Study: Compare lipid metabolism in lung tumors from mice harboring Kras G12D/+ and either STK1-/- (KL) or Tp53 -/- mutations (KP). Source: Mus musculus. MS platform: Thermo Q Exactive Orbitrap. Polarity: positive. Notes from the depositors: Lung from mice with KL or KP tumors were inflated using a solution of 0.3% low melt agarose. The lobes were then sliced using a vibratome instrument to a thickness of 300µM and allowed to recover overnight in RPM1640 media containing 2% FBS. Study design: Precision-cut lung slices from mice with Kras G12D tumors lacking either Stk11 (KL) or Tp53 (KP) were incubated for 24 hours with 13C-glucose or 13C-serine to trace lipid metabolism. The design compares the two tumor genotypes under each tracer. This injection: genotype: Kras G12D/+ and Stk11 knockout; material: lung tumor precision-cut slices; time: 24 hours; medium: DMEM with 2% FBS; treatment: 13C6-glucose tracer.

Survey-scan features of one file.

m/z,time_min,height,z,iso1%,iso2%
369.352,1.07,1.2e6,1,29,-
293.098,1.43,3.5e6,1,11,1
310.113,1.44,2.6e6,1,13,3
328.106,1.44,1.8e6,1,11,4
292.102,1.44,1.5e6,1,10,25
355.011,1.45,5.1e6,1,10,54
282.118,1.45,2.5e6,1,11,-
351.013,1.45,2.0e6,1,9,14
359.007,1.45,1.9e6,1,11,-
315.079,1.46,5.8e6,1,10,1
349.017,1.46,5.0e6,-,-,-
471.218,1.47,3.2e6,1,18,4
309.165,1.48,1.2e6,1,16,-
371.997,1.50,4.2e6,1,10,-
331.045,1.50,2.5e6,1,10,-
370.999,1.50,1.7e6,-,-,-
376.993,1.50,1.5e6,1,10,53
291.118,1.51,5.5e6,1,12,-
273.108,1.51,1.8e6,1,10,7
353.116,1.51,1.0e6,-,-,-
393.979,1.52,2.3e6,-,-,-
284.134,1.53,2.2e6,1,10,-
304.100,1.53,1.7e6,1,10,-
415.961,1.53,1.5e6,1,10,-
392.166,1.53,1.3e6,1,18,-
352.235,1.54,8.5e6,1,14,-
350.228,1.54,7.0e6,1,19,-
331.111,1.54,6.8e6,1,12,-
280.139,1.54,6.1e6,1,12,-
262.128,1.54,4.8e6,1,16,-
353.026,1.54,2.1e6,1,11,-
344.134,1.54,1.7e6,-,-,-
337.171,1.55,2.8e6,1,13,-
338.050,1.55,1.5e6,-,-,-
265.139,1.56,7.6e6,1,11,-
276.144,1.57,5.4e6,1,14,-
375.008,1.57,1.4e6,1,15,-
353.093,1.57,1.6e6,-,-,-
294.154,1.58,7.7e6,1,14,-
254.824,1.58,3.0e6,-,-,-
